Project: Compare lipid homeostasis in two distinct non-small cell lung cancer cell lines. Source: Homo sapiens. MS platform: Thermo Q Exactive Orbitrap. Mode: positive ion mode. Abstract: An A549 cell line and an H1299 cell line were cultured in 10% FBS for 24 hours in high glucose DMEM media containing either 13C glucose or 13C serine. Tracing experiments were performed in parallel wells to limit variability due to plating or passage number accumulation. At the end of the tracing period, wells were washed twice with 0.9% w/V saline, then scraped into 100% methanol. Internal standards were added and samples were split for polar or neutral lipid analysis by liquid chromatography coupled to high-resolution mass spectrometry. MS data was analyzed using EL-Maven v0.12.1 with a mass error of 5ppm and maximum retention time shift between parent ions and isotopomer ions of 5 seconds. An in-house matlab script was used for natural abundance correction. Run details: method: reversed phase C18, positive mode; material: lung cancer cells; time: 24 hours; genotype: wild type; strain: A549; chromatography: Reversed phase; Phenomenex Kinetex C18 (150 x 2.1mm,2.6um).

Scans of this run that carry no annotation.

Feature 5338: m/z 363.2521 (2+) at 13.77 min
57.0700 (999), 149.0231 (999), 167.0335 (31)

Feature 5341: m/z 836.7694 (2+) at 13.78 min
67.0542 (283), 69.0699 (332), 71.0854 (401), 79.0543 (66), 81.0698 (525), 83.0854 (416), 85.1011 (315), 86.0963 (292), 93.0700 (69), 95.0854 (713), 97.1010 (341), 109.1011 (476), 111.1164 (144), 121.1007 (245), 123.1170 (295), 135.1166 (147), 137.1325 (125), 146.9817 (268), 149.1326 (80), 184.0730 (999), 185.0764 (72), 239.2365 (124), 265.2512 (72), 313.2721 (100), 327.2903 (76), 535.4689 (74), 537.4873 (771), 549.4857 (240), 551.4964 (66), 563.5021 (794), 565.5172 (341), 577.5176 (565), 591.5370 (91), 650.6447 (71), 653.6031 (838), 777.5923 (264)

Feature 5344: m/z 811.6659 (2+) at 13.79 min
57.0699 (225), 62.2919 (59), 64.4460 (59), 67.0542 (56), 69.0698 (105), 71.0855 (283), 77.4425 (73), 81.0697 (120), 83.0856 (92), 83.0981 (70), 85.1011 (197), 86.0961 (402), 95.0854 (241), 97.1007 (63), 109.1009 (152), 116.8439 (60), 120.9656 (71), 146.9816 (914), 184.0733 (810), 195.9102 (71), 277.7082 (72), 485.5290 (68), 537.4850 (296), 538.4913 (501), 548.6886 (73), 551.4958 (131), 552.5035 (253), 566.5175 (72), 599.1655 (75), 606.6093 (105), 628.5980 (999), 725.7382 (78), 752.5966 (441), 811.6574 (94)

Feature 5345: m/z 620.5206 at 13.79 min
90.9785 (64), 95.0851 (67), 95.0908 (62), 262.2527 (164), 321.3021 (156), 339.2870 (132), 585.5439 (127), 620.5186 (999)

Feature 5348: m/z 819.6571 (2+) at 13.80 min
86.0962 (74), 124.9997 (30), 184.0731 (999), 185.0765 (43)

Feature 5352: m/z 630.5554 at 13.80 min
62.9567 (66), 71.0853 (85), 83.0754 (77), 92.0602 (71), 262.2506 (191), 340.8122 (78), 363.2202 (84), 364.1275 (89), 447.2195 (88), 630.5517 (999)

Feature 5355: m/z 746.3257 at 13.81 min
54.9816 (137), 64.0058 (154), 118.1510 (165), 147.8446 (189), 152.1639 (174), 184.0735 (999), 225.0399 (201), 240.9811 (243), 418.4819 (202), 605.5483 (293), 737.1849 (183)

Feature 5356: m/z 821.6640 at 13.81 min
86.0963 (86), 125.0000 (38), 184.0731 (999)

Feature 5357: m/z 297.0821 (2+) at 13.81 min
91.0573 (35), 266.9987 (36), 281.0505 (98), 283.0299 (185), 299.0611 (999)

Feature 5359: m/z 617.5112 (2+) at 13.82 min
57.0700 (105), 63.1113 (39), 64.0758 (40), 67.0541 (45), 69.0697 (58), 70.4687 (44), 71.0857 (67), 85.1014 (47), 90.8246 (43), 95.0854 (93), 97.1014 (59), 103.2346 (49), 111.1171 (54), 223.3857 (49), 316.2825 (200), 317.2845 (68), 318.2915 (145), 344.3053 (180), 355.2600 (52), 355.7187 (57), 582.5344 (122), 611.3983 (58), 617.5102 (999)

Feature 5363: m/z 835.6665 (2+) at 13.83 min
59.1623 (30), 81.0697 (37), 86.0963 (250), 103.2829 (32), 113.8038 (34), 124.9999 (39), 126.3627 (35), 146.9811 (228), 168.2295 (34), 173.0913 (31), 184.0732 (999), 185.0755 (53), 215.5161 (36), 252.5758 (34), 349.9584 (33), 367.2385 (32), 486.8587 (37), 652.5980 (638), 776.5912 (200), 835.6770 (55)

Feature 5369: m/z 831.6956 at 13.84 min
86.0962 (81), 124.9996 (31), 184.0731 (999)

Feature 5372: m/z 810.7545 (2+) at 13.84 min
57.0700 (312), 59.5428 (62), 60.4567 (48), 67.0544 (165), 69.0697 (88), 71.0854 (396), 81.0694 (166), 83.0854 (219), 85.1011 (267), 86.0962 (116), 89.0556 (65), 93.7527 (67), 95.0855 (330), 97.1013 (127), 97.2918 (63), 109.1012 (226), 123.1169 (121), 135.1169 (67), 137.1310 (80), 140.4541 (64), 165.8622 (62), 174.2858 (66), 184.0732 (999), 200.8082 (66), 214.4132 (68), 239.2363 (81), 264.2675 (205), 270.2880 (90), 287.9290 (81), 523.4678 (177), 537.4856 (765), 551.5013 (399), 565.5184 (115)

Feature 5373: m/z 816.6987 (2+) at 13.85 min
86.0963 (83), 184.0731 (999), 185.0771 (45)

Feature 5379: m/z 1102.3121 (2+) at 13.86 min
167.0550 (169), 215.3333 (45), 221.0836 (67), 223.0630 (141), 225.0421 (339), 226.0428 (106), 227.0211 (94), 239.0952 (123), 268.9765 (126), 269.9753 (62), 281.0517 (88), 283.0300 (82), 285.0088 (858), 286.0081 (249), 287.0072 (153), 299.0608 (977), 300.0615 (314), 301.0586 (129), 303.0197 (67), 341.0154 (51), 344.9777 (91), 355.0690 (999), 356.0699 (555), 357.0663 (234), 359.0264 (938), 359.0670 (71), 360.0275 (427), 361.0237 (186), 371.0993 (151), 373.0763 (80), 403.0695 (67), 429.0888 (170), 430.0884 (89), 456.7607 (62)

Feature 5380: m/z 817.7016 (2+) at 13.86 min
86.0962 (68), 124.9994 (31), 184.0731 (999), 185.0767 (98)

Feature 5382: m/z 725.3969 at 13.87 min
57.0699 (999), 64.9027 (267), 69.0697 (363), 71.0856 (610), 81.0698 (614), 81.0747 (265), 85.1010 (323), 95.0854 (748), 97.1011 (509), 109.1013 (735), 111.1165 (422), 175.7833 (297), 202.8008 (336), 247.8186 (372), 340.0037 (742), 554.2032 (372)

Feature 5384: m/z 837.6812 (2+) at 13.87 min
67.0543 (100), 69.0699 (114), 71.0854 (130), 81.0698 (150), 82.0732 (40), 83.0854 (170), 85.1010 (102), 86.0962 (410), 95.0855 (223), 96.0886 (50), 97.1010 (111), 109.1009 (114), 111.1166 (39), 121.1012 (37), 123.1168 (66), 124.1199 (42), 135.1164 (56), 137.1322 (35), 146.9814 (497), 184.0731 (999), 185.0762 (47), 484.8051 (35), 515.5750 (37), 537.4823 (69), 538.4891 (176), 549.4886 (39), 550.4865 (67), 552.5075 (34), 563.5096 (67), 564.5018 (183), 565.5154 (78), 566.5202 (120), 578.5188 (142), 632.6304 (74), 654.6131 (739), 778.6030 (318)

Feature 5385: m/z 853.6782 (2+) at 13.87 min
60.0557 (49), 69.0698 (77), 69.2304 (43), 77.5331 (49), 81.0698 (104), 83.0854 (82), 86.0962 (470), 88.9374 (54), 89.0111 (43), 95.0856 (91), 97.1008 (66), 109.1009 (73), 121.1013 (89), 123.1169 (56), 135.1168 (93), 146.9818 (184), 152.0319 (49), 184.0732 (970), 185.0762 (53), 215.1000 (49), 228.4597 (51), 242.7548 (51), 430.1541 (52), 442.8183 (49), 518.9669 (55), 547.4693 (55), 549.4856 (123), 571.4675 (99), 575.4966 (125), 577.5148 (136), 593.3137 (50), 597.4796 (131), 599.4972 (89), 670.6085 (999), 781.8920 (53), 794.6003 (455)

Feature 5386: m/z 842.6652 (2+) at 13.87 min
86.0963 (100), 146.9816 (39), 184.0732 (999)

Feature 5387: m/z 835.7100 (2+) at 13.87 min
86.0962 (145), 146.9816 (96), 184.0730 (999), 652.5971 (225), 776.5872 (56)

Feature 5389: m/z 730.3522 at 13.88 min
60.0558 (999), 64.8834 (647), 151.9693 (792), 257.0456 (804), 270.8900 (762)

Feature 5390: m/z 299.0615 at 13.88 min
67.9675 (51), 67.9712 (61), 73.0468 (143), 83.8861 (53), 91.0572 (73), 93.0537 (62), 151.8829 (59), 165.8666 (60), 214.7525 (66), 255.7901 (71), 267.0188 (69), 268.9963 (227), 271.7569 (58), 281.0540 (84), 283.0482 (621), 285.0280 (999), 299.0616 (396)

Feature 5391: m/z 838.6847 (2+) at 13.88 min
64.1765 (48), 67.0542 (78), 69.0696 (87), 71.0853 (106), 74.5595 (53), 81.0696 (113), 83.0855 (95), 84.0889 (55), 86.0963 (568), 88.7480 (48), 95.0854 (132), 95.1536 (62), 97.1011 (66), 101.9994 (54), 109.1010 (112), 123.1165 (61), 142.4249 (55), 146.9815 (893), 157.6813 (65), 181.1798 (53), 184.0732 (999), 207.9966 (66), 264.2679 (75), 279.8839 (57), 321.1426 (84), 351.8439 (58), 524.1871 (67), 529.8722 (67), 538.4871 (64), 564.5051 (81), 565.5137 (105), 654.6122 (104), 655.6167 (765), 779.6060 (534), 809.1148 (60)

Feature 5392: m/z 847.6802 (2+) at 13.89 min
86.0962 (93), 124.9997 (41), 184.0731 (999), 185.0766 (31)

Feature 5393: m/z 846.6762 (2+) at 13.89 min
86.0966 (78), 124.9993 (33), 146.9817 (40), 184.0733 (999), 185.0766 (58)

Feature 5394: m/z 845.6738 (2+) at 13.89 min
86.0961 (80), 124.9999 (38), 184.0731 (999), 185.0758 (32)

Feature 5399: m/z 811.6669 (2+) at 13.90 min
57.0700 (51), 83.0854 (33), 86.0962 (196), 124.9997 (46), 146.9816 (244), 184.0731 (999), 264.2682 (94), 265.2712 (55), 538.4884 (69), 628.6000 (295), 752.5934 (165)

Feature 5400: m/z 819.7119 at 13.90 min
86.0962 (81), 184.0732 (999), 185.0769 (46)

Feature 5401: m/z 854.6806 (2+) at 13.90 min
59.6267 (42), 65.8481 (52), 71.0855 (79), 81.7554 (53), 86.0964 (369), 95.0852 (90), 104.1068 (60), 115.9531 (47), 120.8566 (61), 129.3590 (52), 142.8152 (49), 146.9813 (73), 156.8517 (55), 184.0731 (999), 261.7555 (63), 272.0946 (49), 598.4840 (79), 670.6057 (82), 671.6142 (720), 795.6025 (446)

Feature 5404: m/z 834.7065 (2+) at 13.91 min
86.0963 (99), 125.0000 (36), 146.9807 (32), 184.0731 (999), 185.0766 (162), 186.0786 (42), 252.2681 (59), 264.2676 (229), 630.6110 (31), 651.6314 (59)

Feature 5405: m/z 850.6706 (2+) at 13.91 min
67.0542 (46), 69.0698 (40), 71.0854 (41), 81.0699 (64), 83.0853 (56), 85.1010 (30), 86.0963 (75), 91.9976 (35), 95.0855 (33), 97.1011 (40), 109.1012 (36), 121.1011 (45), 135.1165 (32), 184.0731 (999), 185.0762 (53), 550.4906 (39), 551.4941 (51), 577.5137 (64), 578.5209 (72), 579.5249 (79), 850.6727 (368)

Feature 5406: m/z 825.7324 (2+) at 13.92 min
83.0854 (30), 86.0962 (134), 95.0852 (32), 124.9998 (31), 146.9816 (71), 184.0730 (999), 642.6040 (132), 766.5941 (45)

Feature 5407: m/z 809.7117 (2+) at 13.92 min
86.0962 (91), 120.9659 (30), 184.0731 (999), 185.0764 (37)

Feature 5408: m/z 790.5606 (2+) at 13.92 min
57.0699 (31), 86.0961 (77), 95.0852 (30), 124.9996 (33), 184.0731 (999), 185.0763 (124), 605.5497 (143)

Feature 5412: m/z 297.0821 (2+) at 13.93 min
91.0572 (31), 266.9981 (37), 281.0501 (104), 283.0298 (200), 299.0610 (999)

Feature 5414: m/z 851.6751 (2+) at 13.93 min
81.0696 (35), 83.0854 (35), 86.0962 (134), 124.9994 (40), 146.9815 (68), 184.0731 (999), 185.0762 (72), 668.6466 (86), 851.6766 (559), 872.7706 (31)

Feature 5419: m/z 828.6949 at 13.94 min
86.0963 (85), 125.0000 (41), 184.0732 (999), 185.0761 (114), 252.2683 (174), 264.2680 (774), 272.2939 (49), 274.3006 (50), 276.3083 (42), 282.2795 (70), 630.6168 (60), 632.6316 (37)

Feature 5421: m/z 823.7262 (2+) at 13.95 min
86.0963 (279), 124.9998 (48), 146.9815 (194), 184.0732 (999), 185.0760 (49), 264.2684 (55), 265.2707 (60), 640.5982 (595), 764.5916 (205)

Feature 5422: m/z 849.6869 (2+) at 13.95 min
67.0542 (145), 69.0697 (151), 71.0855 (134), 81.0698 (239), 83.0853 (171), 85.1011 (119), 86.0963 (200), 93.0697 (67), 95.0853 (347), 96.0886 (50), 97.1009 (160), 109.1009 (140), 111.0803 (45), 111.1166 (65), 121.1009 (184), 123.1167 (99), 124.9994 (50), 135.1164 (123), 137.1322 (54), 146.9816 (133), 149.1322 (74), 184.0731 (999), 185.0764 (62), 219.2097 (47), 237.2206 (51), 247.2402 (48), 313.2736 (72), 339.2886 (49), 549.4870 (153), 550.4906 (314), 575.5033 (120), 576.5032 (223), 577.5168 (158), 578.5214 (341), 666.6185 (137), 790.6078 (49)
